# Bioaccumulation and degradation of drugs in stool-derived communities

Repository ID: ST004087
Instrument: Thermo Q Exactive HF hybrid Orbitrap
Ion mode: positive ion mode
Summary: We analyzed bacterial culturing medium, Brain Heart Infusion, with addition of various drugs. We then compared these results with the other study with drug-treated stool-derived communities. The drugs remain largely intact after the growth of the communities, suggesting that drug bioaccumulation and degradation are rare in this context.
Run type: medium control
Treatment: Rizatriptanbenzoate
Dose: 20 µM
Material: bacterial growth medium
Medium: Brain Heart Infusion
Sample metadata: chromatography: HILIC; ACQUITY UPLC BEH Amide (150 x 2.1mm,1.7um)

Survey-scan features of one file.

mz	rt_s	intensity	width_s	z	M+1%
64.016	25	9.0e5	4	-	-
376.342	25	7.8e5	3	-	-
570.166	25	4.9e5	2	-	-
345.264	25	3.8e6	2	-	-
395.277	25	3.8e6	1	-	-
150.091	25	2.1e6	2	-	-
311.185	25	1.9e6	2	-	-
119.086	25	1.4e6	2	-	-
401.241	25	1.3e6	2	-	-
164.107	25	1.0e6	3	-	-
262.075	25	8.8e5	2	-	-
418.353	25	6.7e5	1	-	-
149.117	25	4.6e6	1	-	-
73.065	25	2.2e6	1	-	-
151.075	25	1.6e6	2	-	-
229.134	25	1.5e6	2	-	-
218.118	25	1.4e6	2	-	-
194.118	25	1.3e6	2	-	-
267.171	25	1.3e6	2	-	-
146.060	25	1.3e6	2	-	-
209.165	25	1.2e6	1	-	-
236.128	25	8.2e5	3	-	-
251.186	25	7.5e5	2	-	-
243.149	25	7.2e5	2	-	-
116.107	25	6.9e5	3	-	-
343.223	25	6.7e5	2	-	-
198.113	25	6.6e5	2	-	-
186.149	25	6.5e5	4	-	-
322.213	25	6.1e5	2	-	-
308.197	25	5.7e5	2	-	-
91.055	25	4.4e5	2	-	-
299.233	25	4.1e5	2	-	-
235.144	25	4.0e5	3	-	-
200.165	25	4.0e5	10	-	-
115.076	25	3.6e5	3	-	-
227.176	26	4.0e6	2	-	-
181.134	26	3.8e6	2	-	-
111.021	26	3.4e6	2	-	-
116.144	26	3.2e6	2	-	-
430.201	26	3.2e6	2	-	-
207.186	26	3.0e6	2	-	-
138.091	26	2.9e6	2	-	-
179.154	26	2.5e6	2	-	-
207.113	26	2.4e6	2	-	-
224.012	26	2.1e6	7	-	-
170.118	26	2.0e6	2	-	-
95.061	26	1.9e6	2	-	-
138.055	26	1.8e6	7	-	-
110.522	26	1.8e6	5	-	-
274.274	26	1.7e6	2	-	-
227.154	26	1.7e6	1	-	-
231.095	26	1.6e6	3	-	-
130.159	26	1.5e6	2	-	-
184.133	26	1.5e6	2	-	-
195.149	26	1.4e6	2	-	-
422.348	26	1.4e6	2	-	-
368.127	26	1.4e6	2	-	-
102.092	26	1.4e6	2	-	-
241.097	26	1.4e6	1	-	-
230.118	26	1.3e6	2	-	-
140.071	26	1.3e6	2	-	-
256.159	26	1.2e6	2	-	-
166.123	26	1.2e6	2	-	-
301.212	26	1.2e6	2	-	-
112.018	26	1.2e6	6	-	-
317.208	26	1.2e6	2	-	-
135.102	26	1.1e6	2	-	-
242.284	26	1.1e6	1	-	-
253.155	26	1.1e6	2	-	-
209.129	26	1.0e6	8	-	-
219.113	26	1.0e6	2	-	-
136.076	26	1.0e6	5	-	-
169.977	26	1.0e6	7	-	-
215.118	26	9.7e5	2	-	-
315.192	26	9.5e5	2	-	-
173.092	26	9.3e5	2	-	-
311.069	26	9.0e5	2	-	-
384.213	26	8.9e5	2	-	-
223.144	26	8.3e5	2	-	-
350.101	26	8.2e5	3	-	-
450.379	26	7.9e5	2	-	-
242.139	26	7.8e5	3	-	-
224.128	26	7.6e5	2	-	-
191.118	26	7.5e5	2	-	-
201.102	26	7.3e5	2	-	-
148.076	26	7.1e5	2	-	-
177.102	26	6.8e5	3	-	-
206.081	26	6.6e5	2	-	-
340.166	26	6.6e5	2	-	-
174.091	26	6.3e5	2	-	-
283.165	26	6.2e5	2	-	-
221.129	26	6.1e5	2	-	-
97.065	26	6.1e5	2	-	-
176.071	26	6.1e5	2	-	-
200.092	26	5.7e5	3	-	-
299.160	26	5.7e5	2	-	-
234.160	26	5.4e5	2	-	-
208.133	26	5.3e5	3	-	-
212.128	26	5.2e5	2	-	-
194.081	26	5.1e5	2	-	-
